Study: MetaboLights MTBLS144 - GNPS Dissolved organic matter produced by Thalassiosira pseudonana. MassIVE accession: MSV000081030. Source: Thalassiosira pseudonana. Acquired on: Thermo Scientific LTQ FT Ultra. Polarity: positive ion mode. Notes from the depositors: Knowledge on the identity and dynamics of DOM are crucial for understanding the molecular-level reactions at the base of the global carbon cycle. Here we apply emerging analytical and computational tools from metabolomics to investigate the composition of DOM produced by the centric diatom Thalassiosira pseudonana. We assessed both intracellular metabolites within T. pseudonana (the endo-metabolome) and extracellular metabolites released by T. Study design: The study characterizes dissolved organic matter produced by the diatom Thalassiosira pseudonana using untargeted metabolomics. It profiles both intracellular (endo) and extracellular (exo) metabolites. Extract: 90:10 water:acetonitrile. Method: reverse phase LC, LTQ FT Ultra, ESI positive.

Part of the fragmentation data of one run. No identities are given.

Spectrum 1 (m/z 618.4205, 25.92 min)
(247.238 3303)|(291.244 8652)|(317.278 1399)|(414.464 1300)|(424.993 1271)|(447.111 4365)|(448.212 1432)|(483.153 1924)|(529.204 1497)|(549.841 1735)|(550.779 1726)|(573.144 10000)|(574.283 3479)|(579.930 1282)

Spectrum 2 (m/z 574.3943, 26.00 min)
(209.127 1393)|(247.245 2639)|(289.212 782)|(291.290 3013)|(292.176 1091)|(334.786 1190)|(359.166 740)|(403.127 6030)|(438.779 1240)|(506.934 803)|(526.622 765)|(528.238 743)|(529.196 10000)|(530.084 1458)

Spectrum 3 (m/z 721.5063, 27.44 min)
(342.936 2793)|(430.997 2490)|(447.741 4282)|(448.890 2357)|(469.089 3013)|(516.730 3562)|(583.211 2573)|(583.712 3184)|(584.573 5396)|(595.525 2316)|(651.726 9263)|(652.626 10000)|(653.494 3054)|(674.843 3022)

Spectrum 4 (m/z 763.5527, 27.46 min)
(432.753 1726)|(490.715 1812)|(536.282 1583)|(558.729 2861)|(596.008 1321)|(609.319 1228)|(613.038 1631)|(626.127 4197)|(626.721 10000)|(628.061 1520)|(694.536 9741)|(716.160 2222)|(717.399 5337)|(718.432 2927)

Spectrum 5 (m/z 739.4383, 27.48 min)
(489.199 10000)|(490.115 2712)|(491.203 5122)|(492.212 1281)

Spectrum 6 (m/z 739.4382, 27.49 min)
(489.164 10000)|(490.187 2129)|(491.182 4885)|(492.210 934)

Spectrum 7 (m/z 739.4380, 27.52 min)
(489.202 10000)|(490.239 2242)|(491.188 5034)|(492.230 1065)|(603.132 238)

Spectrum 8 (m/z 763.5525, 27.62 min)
(479.989 977)|(490.577 2905)|(491.115 1300)|(558.448 1432)|(558.954 802)|(568.979 873)|(626.569 10000)|(637.923 1443)|(688.268 927)|(694.716 8472)|(695.839 1937)|(705.414 2566)|(716.919 1044)|(732.783 4175)

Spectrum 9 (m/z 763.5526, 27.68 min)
(283.046 939)|(490.805 3000)|(558.643 2296)|(582.586 936)|(610.695 1566)|(626.825 6406)|(627.884 1942)|(661.528 1647)|(692.767 1060)|(694.516 10000)|(695.900 2074)|(703.539 1091)|(705.428 1010)|(717.435 1324)

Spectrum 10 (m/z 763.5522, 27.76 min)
(490.755 2222)|(558.880 1188)|(581.764 1805)|(584.474 1128)|(625.823 1985)|(626.580 10000)|(627.721 1068)|(636.763 1351)|(660.577 1193)|(694.544 9741)|(695.275 1113)|(716.477 1483)|(724.954 2496)|(734.544 1302)

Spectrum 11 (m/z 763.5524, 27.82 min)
(412.995 1387)|(422.970 1320)|(432.061 1211)|(490.563 1112)|(510.662 2158)|(625.806 970)|(626.648 9243)|(678.204 1517)|(678.840 977)|(694.585 10000)|(695.180 1066)|(704.448 1570)|(716.724 1562)|(728.790 1270)

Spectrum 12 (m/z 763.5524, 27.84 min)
(305.034 2290)|(490.708 8232)|(558.949 3154)|(559.541 2820)|(626.676 8638)|(627.309 6372)|(636.526 4666)|(659.585 2747)|(678.701 2417)|(694.597 10000)|(695.560 4126)|(704.246 3521)|(717.461 4119)|(742.060 3076)

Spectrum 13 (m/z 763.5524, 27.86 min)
(355.038 1420)|(558.056 1750)|(558.804 3335)|(565.416 1461)|(626.033 1658)|(626.724 10000)|(627.650 7188)|(637.665 1720)|(694.691 8218)|(695.762 1223)|(698.878 1232)|(716.726 2717)|(718.244 1448)|(727.801 1281)

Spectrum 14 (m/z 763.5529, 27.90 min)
(370.741 1895)|(373.118 3940)|(558.648 1196)|(563.387 1892)|(570.154 1631)|(576.169 2408)|(626.514 10000)|(646.113 1437)|(694.752 7012)|(695.455 4185)|(703.981 1469)|(705.349 1627)|(716.799 2234)|(717.347 1401)

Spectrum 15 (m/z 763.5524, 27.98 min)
(354.070 1205)|(420.801 1268)|(422.674 1252)|(490.999 1578)|(515.367 1630)|(543.831 1354)|(558.892 4878)|(626.101 2411)|(626.758 6494)|(634.608 3401)|(694.505 10000)|(695.718 5146)|(716.558 2052)|(728.884 1846)

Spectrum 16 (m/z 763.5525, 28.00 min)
(508.149 1051)|(558.676 6094)|(576.685 2155)|(626.525 6938)|(627.159 4575)|(627.939 1096)|(678.711 1020)|(693.852 1499)|(694.576 10000)|(695.619 2571)|(705.424 1440)|(716.071 1998)|(716.876 2179)|(726.391 1055)

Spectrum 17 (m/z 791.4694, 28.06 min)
(488.695 222)|(489.217 10000)|(490.203 2074)|(543.251 4224)|(544.266 977)

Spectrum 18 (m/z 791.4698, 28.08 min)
(489.210 10000)|(490.177 2388)|(543.191 4434)|(543.693 288)|(544.235 1085)

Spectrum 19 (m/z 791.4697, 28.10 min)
(489.160 10000)|(490.198 2152)|(543.246 4744)|(544.296 1132)

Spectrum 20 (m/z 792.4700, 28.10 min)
(489.211 10000)|(490.203 2401)|(491.184 320)|(543.221 4504)|(544.228 1320)|(545.290 246)

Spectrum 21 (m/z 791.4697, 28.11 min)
(489.226 10000)|(490.192 2161)|(543.195 4551)|(544.186 1214)

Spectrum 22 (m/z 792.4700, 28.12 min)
(489.184 10000)|(490.212 2764)|(491.191 394)|(543.182 4382)|(544.212 1259)

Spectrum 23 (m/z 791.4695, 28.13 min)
(489.204 10000)|(490.174 2240)|(543.273 4844)|(544.227 1134)

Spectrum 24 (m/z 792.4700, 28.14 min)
(489.192 10000)|(490.190 2573)|(491.237 450)|(543.203 4133)|(544.095 1649)

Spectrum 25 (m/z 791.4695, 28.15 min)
(489.208 10000)|(490.189 2079)|(543.221 4736)|(544.228 1214)

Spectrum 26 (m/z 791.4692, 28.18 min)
(489.133 10000)|(490.223 2010)|(543.220 4736)|(544.283 923)

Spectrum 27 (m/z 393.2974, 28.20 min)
(134.010 566)|(149.008 10000)|(149.959 6348)|(166.932 2169)|(168.086 1411)|(256.880 716)|(266.818 938)|(278.958 1335)|(280.106 1555)|(281.241 1262)|(322.797 908)|(323.914 1044)|(324.873 1270)|(335.283 555)

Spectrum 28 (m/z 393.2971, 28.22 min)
(133.863 1168)|(148.913 10000)|(150.100 5132)|(166.946 1969)|(168.124 1941)|(221.048 627)|(256.949 1570)|(266.918 916)|(278.914 1251)|(280.010 2393)|(312.321 1764)|(324.066 1218)|(325.035 3000)|(348.285 753)

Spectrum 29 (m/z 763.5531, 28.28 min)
(307.172 1272)|(333.068 3823)|(490.823 1594)|(558.381 1320)|(565.276 2622)|(583.323 10000)|(584.212 4292)|(626.658 7002)|(694.563 6841)|(695.660 2255)|(716.227 1564)|(727.028 1631)|(728.336 1902)|(729.238 2133)

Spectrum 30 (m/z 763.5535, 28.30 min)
(307.174 1004)|(333.224 3013)|(334.099 389)|(490.843 557)|(565.361 562)|(583.357 10000)|(584.314 2632)|(626.442 1252)|(627.010 823)|(627.982 740)|(694.571 1848)|(704.409 406)|(727.016 894)|(728.186 378)

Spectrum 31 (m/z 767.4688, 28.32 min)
(491.191 4619)|(492.152 1243)|(517.196 10000)|(518.251 2529)

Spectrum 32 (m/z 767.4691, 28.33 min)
(491.254 5317)|(492.180 981)|(517.214 10000)|(518.166 2452)

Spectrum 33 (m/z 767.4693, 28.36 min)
(490.715 267)|(491.247 4792)|(492.148 1086)|(517.206 10000)|(518.186 2295)

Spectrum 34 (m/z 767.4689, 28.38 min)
(491.169 5112)|(492.368 1040)|(517.190 10000)|(518.231 2275)

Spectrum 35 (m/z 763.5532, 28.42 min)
(307.319 1648)|(309.243 1614)|(333.197 5449)|(490.759 2546)|(491.575 1968)|(583.395 7871)|(584.599 2913)|(626.227 2480)|(626.738 3955)|(628.088 2344)|(694.511 10000)|(695.564 1716)|(727.398 3733)|(733.104 2363)

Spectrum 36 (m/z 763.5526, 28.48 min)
(422.957 1791)|(490.846 3645)|(542.447 1526)|(558.523 3308)|(583.364 2219)|(626.702 10000)|(627.711 3098)|(637.095 1697)|(677.536 1997)|(687.683 1301)|(694.543 9321)|(695.608 3918)|(717.111 1808)|(732.729 3555)

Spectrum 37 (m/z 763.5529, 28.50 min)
(307.323 2487)|(485.364 2661)|(538.371 2325)|(558.709 3110)|(583.381 2371)|(626.057 2035)|(626.612 9053)|(627.653 4907)|(694.524 10000)|(695.795 4766)|(714.107 2905)|(717.070 1840)|(727.220 3254)|(735.286 2246)

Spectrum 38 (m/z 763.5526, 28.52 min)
(431.678 1475)|(490.839 5464)|(558.699 4136)|(595.430 1505)|(626.587 10000)|(656.679 2164)|(694.450 9175)|(695.021 3943)|(695.731 1339)|(713.760 1588)|(717.363 4626)|(726.620 1959)|(727.162 2537)|(735.157 1475)

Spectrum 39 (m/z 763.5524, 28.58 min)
(490.490 2466)|(492.352 4949)|(558.672 1920)|(577.223 1294)|(626.850 7915)|(693.694 1544)|(694.443 10000)|(695.677 3394)|(705.620 1444)|(706.300 1364)|(716.544 1624)|(719.155 1346)|(724.631 1907)|(732.926 2537)

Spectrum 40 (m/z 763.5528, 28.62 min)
(342.677 721)|(453.978 797)|(490.545 2319)|(558.411 930)|(567.777 1389)|(626.698 10000)|(627.968 1927)|(636.844 1707)|(694.349 8149)|(695.531 1494)|(707.257 2148)|(708.465 812)|(716.867 1099)|(728.321 994)

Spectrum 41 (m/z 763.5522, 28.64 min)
(422.810 1342)|(526.562 898)|(558.792 2255)|(586.431 1180)|(625.793 1268)|(626.674 7754)|(627.384 920)|(628.026 1498)|(693.815 964)|(694.506 10000)|(700.104 970)|(704.039 1339)|(707.310 1381)|(717.335 1553)

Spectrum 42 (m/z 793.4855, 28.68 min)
(491.206 10000)|(492.163 2400)|(517.223 396)|(543.252 4580)|(544.246 1193)

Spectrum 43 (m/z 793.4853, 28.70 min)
(491.180 10000)|(492.160 2366)|(517.216 368)|(543.238 4646)|(544.240 1359)

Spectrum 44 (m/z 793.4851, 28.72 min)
(491.238 10000)|(492.196 2126)|(543.251 4751)|(544.247 1184)

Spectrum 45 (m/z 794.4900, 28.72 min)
(491.247 10000)|(492.158 2352)|(493.218 422)|(543.269 4321)|(544.218 1257)|(545.265 287)

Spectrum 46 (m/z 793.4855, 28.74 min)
(491.180 10000)|(492.170 2185)|(543.241 4365)|(544.271 1088)

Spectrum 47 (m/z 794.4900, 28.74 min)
(491.186 10000)|(492.174 2336)|(493.222 340)|(517.265 218)|(543.206 4285)|(544.203 1200)

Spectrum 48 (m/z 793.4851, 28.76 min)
(491.169 10000)|(492.214 2435)|(543.201 5127)|(544.243 1246)

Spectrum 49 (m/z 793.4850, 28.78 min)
(491.238 10000)|(492.213 2228)|(543.198 4854)|(544.276 1340)

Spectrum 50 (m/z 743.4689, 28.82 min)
(489.227 298)|(491.246 8994)|(492.211 2334)|(493.245 10000)|(494.212 2078)

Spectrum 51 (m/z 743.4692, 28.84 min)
(489.191 658)|(491.262 8198)|(492.195 2057)|(493.250 10000)|(494.134 1735)|(495.416 222)|(606.503 249)|(674.708 202)

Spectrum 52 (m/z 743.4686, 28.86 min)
(489.189 1621)|(490.186 570)|(491.241 8838)|(492.234 2050)|(493.195 10000)|(494.201 1986)|(495.268 1283)|(496.135 465)|(606.861 236)|(674.773 453)|(675.545 215)

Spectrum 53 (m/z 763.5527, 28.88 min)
(422.823 2959)|(491.007 2115)|(558.755 3684)|(625.544 1749)|(626.304 3865)|(626.873 9717)|(627.998 1727)|(636.239 2083)|(637.295 1740)|(693.467 1708)|(694.450 10000)|(695.410 4043)|(716.120 1699)|(716.685 2240)

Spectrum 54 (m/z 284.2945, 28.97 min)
(102.101 3107)|(116.077 7730)|(130.010 4278)|(144.154 1076)|(149.017 1777)|(158.086 1145)|(186.062 725)|(198.958 2326)|(200.193 646)|(214.196 970)|(216.955 10000)|(241.113 623)|(242.023 1386)|(243.082 614)

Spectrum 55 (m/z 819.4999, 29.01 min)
(517.251 10000)|(518.216 2455)|(543.260 3601)|(544.198 968)

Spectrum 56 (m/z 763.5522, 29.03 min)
(413.388 2220)|(491.006 3123)|(558.619 2788)|(626.074 2659)|(626.627 6987)|(627.132 2351)|(627.674 3350)|(634.699 2286)|(636.502 2329)|(694.749 10000)|(695.743 1508)|(716.464 2078)|(717.538 1475)|(728.185 1667)

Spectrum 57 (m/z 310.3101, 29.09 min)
(128.003 3582)|(142.148 4304)|(156.160 4114)|(170.139 3489)|(184.081 2352)|(198.241 2500)|(212.140 2021)|(226.182 2467)|(228.205 10000)|(240.295 2233)|(242.800 3506)|(254.187 3748)|(268.241 2018)|(275.180 4612)

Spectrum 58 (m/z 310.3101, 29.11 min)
(114.038 2450)|(128.078 3438)|(142.124 4075)|(149.154 1853)|(156.054 3347)|(170.120 3835)|(184.065 1952)|(198.139 1992)|(228.242 10000)|(229.192 1913)|(240.095 2417)|(242.823 4021)|(254.242 3071)|(275.189 3481)

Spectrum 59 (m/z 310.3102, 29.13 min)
(128.083 2881)|(142.084 4548)|(156.171 2910)|(170.173 3740)|(184.097 2698)|(198.177 2111)|(226.189 2390)|(228.140 10000)|(229.170 1560)|(240.222 4226)|(242.887 5415)|(247.206 1598)|(254.180 1853)|(275.240 4092)

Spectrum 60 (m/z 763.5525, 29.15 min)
(371.075 999)|(372.255 1606)|(490.276 1115)|(531.180 1304)|(558.649 2629)|(568.651 1876)|(626.783 10000)|(634.349 1161)|(637.613 1528)|(694.369 4583)|(694.943 1807)|(695.654 1727)|(699.143 1070)|(717.831 1688)

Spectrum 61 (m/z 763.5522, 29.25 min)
(266.993 2499)|(352.978 2019)|(490.751 1975)|(558.274 2386)|(558.975 1329)|(564.059 1226)|(626.689 10000)|(627.539 3635)|(636.795 1534)|(679.161 1194)|(694.677 7290)|(695.764 2368)|(716.500 937)|(717.453 3655)

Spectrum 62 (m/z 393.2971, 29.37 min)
(148.964 5762)|(150.017 4177)|(151.085 594)|(167.094 1410)|(168.110 581)|(256.907 627)|(266.880 701)|(279.885 1475)|(281.159 10000)|(282.145 1256)|(323.960 427)|(324.747 985)|(325.378 443)|(358.223 619)

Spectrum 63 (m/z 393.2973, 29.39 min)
(134.134 1328)|(149.043 6270)|(149.986 3762)|(167.059 1126)|(167.947 682)|(256.909 695)|(260.899 493)|(279.042 450)|(279.813 1232)|(281.106 10000)|(282.171 2012)|(312.288 816)|(323.992 544)|(324.938 1079)

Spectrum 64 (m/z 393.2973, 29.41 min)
(148.995 10000)|(150.081 5742)|(151.036 954)|(166.848 2053)|(167.898 1188)|(256.841 627)|(264.957 612)|(266.892 755)|(278.849 875)|(279.940 1914)|(281.131 9888)|(281.963 2225)|(324.017 876)|(324.958 2339)

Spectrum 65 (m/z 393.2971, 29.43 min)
(148.999 9419)|(149.974 4282)|(166.915 1925)|(168.060 1508)|(256.924 1772)|(279.036 824)|(279.909 1714)|(281.096 10000)|(282.267 1477)|(308.975 648)|(312.271 906)|(323.162 952)|(323.977 1047)|(324.867 917)

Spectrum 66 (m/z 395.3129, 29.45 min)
(134.148 2524)|(224.133 1376)|(242.902 1995)|(258.824 9863)|(259.794 10000)|(282.120 7681)|(283.088 1838)|(312.331 7734)|(313.243 1372)|(326.844 4846)|(339.140 3323)|(350.249 1379)|(359.354 2346)|(366.158 1498)

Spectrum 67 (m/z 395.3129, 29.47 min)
(134.144 4553)|(258.859 9995)|(259.743 10000)|(281.191 4404)|(282.980 5547)|(310.972 4016)|(312.142 9180)|(313.250 5352)|(326.118 4646)|(327.179 7227)|(337.130 4746)|(339.178 6748)|(348.296 5581)|(353.920 4438)

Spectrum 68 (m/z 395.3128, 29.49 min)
(134.073 4734)|(228.158 1926)|(258.913 10000)|(259.909 9868)|(269.087 2388)|(281.340 1951)|(282.035 3884)|(312.372 7026)|(326.963 6514)|(327.979 3130)|(328.993 2676)|(336.157 3196)|(340.206 2128)|(352.850 2458)

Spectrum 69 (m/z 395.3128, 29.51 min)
(134.062 2031)|(227.068 1599)|(258.797 7612)|(259.820 6328)|(269.324 2544)|(281.070 1439)|(282.044 2590)|(283.071 1509)|(309.025 1321)|(311.220 1488)|(312.659 1381)|(326.830 10000)|(337.189 2810)|(339.259 3557)

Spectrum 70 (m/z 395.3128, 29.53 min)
(134.021 1437)|(190.932 1292)|(227.213 1126)|(258.830 10000)|(259.864 4670)|(312.248 4617)|(313.035 1059)|(326.946 3655)|(327.912 1730)|(335.082 1168)|(337.270 1159)|(337.960 1649)|(348.895 1090)|(360.130 1183)

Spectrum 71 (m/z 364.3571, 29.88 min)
(135.093 1263)|(149.137 1106)|(163.021 1234)|(182.223 1278)|(196.089 1351)|(224.110 1077)|(226.900 2817)|(247.212 3564)|(248.186 1050)|(265.160 2391)|(266.175 1189)|(282.205 10000)|(283.164 1453)|(308.259 1272)

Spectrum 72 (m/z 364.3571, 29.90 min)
(135.103 1827)|(149.111 1667)|(163.127 1088)|(196.206 1578)|(210.204 1671)|(224.144 1135)|(226.922 3120)|(247.203 3311)|(252.282 1097)|(265.205 2242)|(266.166 1372)|(282.291 10000)|(283.232 1704)|(294.252 1404)

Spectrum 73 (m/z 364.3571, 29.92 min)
(121.076 965)|(135.052 1420)|(149.087 1527)|(163.093 1089)|(196.143 1583)|(210.165 1593)|(224.136 1075)|(226.841 1659)|(247.195 3513)|(265.156 1464)|(280.182 1036)|(282.215 10000)|(283.277 1764)|(294.302 1188)

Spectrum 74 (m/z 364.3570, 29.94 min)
(135.077 1780)|(149.113 1226)|(163.124 879)|(196.115 1138)|(210.147 1244)|(224.181 1116)|(226.755 1064)|(238.190 1197)|(247.212 3582)|(265.211 1742)|(280.231 1060)|(282.228 10000)|(283.316 1476)|(294.168 1179)

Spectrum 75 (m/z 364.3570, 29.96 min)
(135.081 2064)|(149.099 1141)|(163.064 1099)|(182.112 1174)|(196.215 1687)|(210.173 1516)|(226.911 1313)|(247.226 3403)|(265.204 2340)|(266.305 1207)|(280.221 1433)|(282.279 10000)|(283.220 1405)|(308.293 1083)

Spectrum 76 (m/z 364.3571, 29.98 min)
(121.106 880)|(135.108 1443)|(163.206 1285)|(182.084 958)|(196.113 1202)|(226.870 2244)|(247.229 2413)|(252.226 840)|(265.183 2064)|(280.073 897)|(282.220 10000)|(283.281 1139)|(294.267 984)|(308.289 1244)

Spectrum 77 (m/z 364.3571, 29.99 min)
(135.121 1127)|(149.053 1379)|(182.109 737)|(196.108 1442)|(210.247 980)|(226.941 2139)|(247.232 3127)|(265.217 1838)|(266.199 1249)|(280.352 849)|(282.302 10000)|(283.265 1670)|(294.191 828)|(308.323 728)

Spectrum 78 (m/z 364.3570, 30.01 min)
(135.064 1203)|(149.121 1149)|(182.095 774)|(196.117 1195)|(210.176 1177)|(224.181 1122)|(226.887 5146)|(247.181 3486)|(265.233 1656)|(266.198 1082)|(282.172 10000)|(283.247 1382)|(294.255 1156)|(308.210 829)

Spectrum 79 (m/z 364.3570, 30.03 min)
(135.124 1070)|(149.092 1467)|(177.144 1038)|(182.108 960)|(191.144 983)|(196.137 1560)|(210.234 1201)|(224.241 1179)|(226.937 2878)|(247.166 3823)|(265.212 1948)|(282.228 10000)|(283.274 1504)|(308.286 1245)

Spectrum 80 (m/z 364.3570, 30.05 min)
(135.154 1055)|(149.059 1207)|(177.127 991)|(182.168 1055)|(196.052 1390)|(210.202 1516)|(224.180 1182)|(226.891 2925)|(247.194 4387)|(265.198 1670)|(266.263 1067)|(282.179 10000)|(283.232 1877)|(308.253 1158)

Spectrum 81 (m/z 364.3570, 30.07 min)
(135.129 1390)|(149.089 1272)|(182.145 1274)|(196.096 1705)|(210.164 1451)|(226.885 5332)|(247.237 3218)|(265.261 1709)|(266.257 1165)|(280.287 1034)|(282.254 10000)|(283.254 1289)|(294.187 1376)|(308.359 1080)

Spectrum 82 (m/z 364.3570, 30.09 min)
(135.076 1741)|(149.115 1678)|(163.169 830)|(196.092 1527)|(224.183 867)|(226.845 4404)|(247.180 3984)|(252.151 893)|(265.204 1508)|(280.147 1576)|(282.217 10000)|(283.259 2178)|(294.228 901)|(308.163 1212)

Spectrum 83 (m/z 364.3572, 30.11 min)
(121.156 954)|(135.078 1627)|(149.147 1173)|(163.146 1021)|(196.176 889)|(210.144 1613)|(224.192 1104)|(226.873 4014)|(247.249 3455)|(265.182 1718)|(266.252 1105)|(282.234 10000)|(283.253 1272)|(308.314 1321)

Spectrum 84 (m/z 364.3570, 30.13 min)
(135.065 1355)|(149.086 970)|(163.196 962)|(182.221 928)|(196.131 1676)|(210.154 1047)|(224.199 1093)|(226.988 1089)|(247.204 2771)|(265.239 1501)|(280.188 919)|(282.262 10000)|(283.210 1647)|(308.297 1014)

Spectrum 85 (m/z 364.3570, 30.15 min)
(121.108 1478)|(149.162 1469)|(177.110 1102)|(182.163 1101)|(196.243 1891)|(210.140 1559)|(226.972 4360)|(247.186 3105)|(252.316 1127)|(265.281 1787)|(282.236 10000)|(283.202 2029)|(294.258 1247)|(308.296 1670)

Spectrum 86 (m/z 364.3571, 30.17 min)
(121.076 919)|(135.098 1107)|(163.065 1119)|(196.226 1114)|(210.202 1381)|(224.153 931)|(227.006 1445)|(247.184 2898)|(265.187 1476)|(266.294 999)|(282.192 10000)|(283.210 1354)|(294.207 969)|(308.297 1127)

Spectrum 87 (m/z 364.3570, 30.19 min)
(121.073 1106)|(135.114 1414)|(149.171 2319)|(163.192 1191)|(196.250 1193)|(210.125 1243)|(224.146 1451)|(226.867 3479)|(238.218 1288)|(247.215 3433)|(265.173 1963)|(266.217 1532)|(282.243 10000)|(283.300 1228)

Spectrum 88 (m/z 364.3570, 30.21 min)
(121.073 1070)|(135.130 1351)|(149.115 1251)|(182.227 913)|(196.145 1255)|(210.142 1185)|(224.198 1521)|(226.958 3047)|(247.145 3601)|(265.234 1770)|(266.204 839)|(282.270 10000)|(283.325 1517)|(308.296 1093)

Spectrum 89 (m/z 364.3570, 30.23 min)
(135.096 1117)|(149.167 1293)|(182.131 1134)|(196.181 1010)|(210.119 1234)|(224.185 1108)|(226.953 5195)|(238.142 941)|(247.190 3162)|(265.326 1466)|(282.287 10000)|(283.139 2155)|(294.212 1238)|(308.334 1263)

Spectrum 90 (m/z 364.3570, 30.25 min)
(121.087 928)|(135.060 1399)|(149.107 1222)|(182.136 1044)|(196.069 1084)|(226.816 2817)|(238.165 969)|(247.247 2959)|(265.213 1262)|(266.216 1004)|(280.153 1036)|(282.231 10000)|(283.172 1434)|(308.313 972)

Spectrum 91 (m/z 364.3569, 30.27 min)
(135.152 1654)|(149.139 1328)|(182.135 1680)|(196.146 1210)|(210.212 1205)|(224.142 1564)|(226.900 9487)|(247.221 2979)|(265.229 1787)|(266.272 1053)|(280.250 1267)|(282.265 10000)|(283.218 1814)|(294.278 1163)
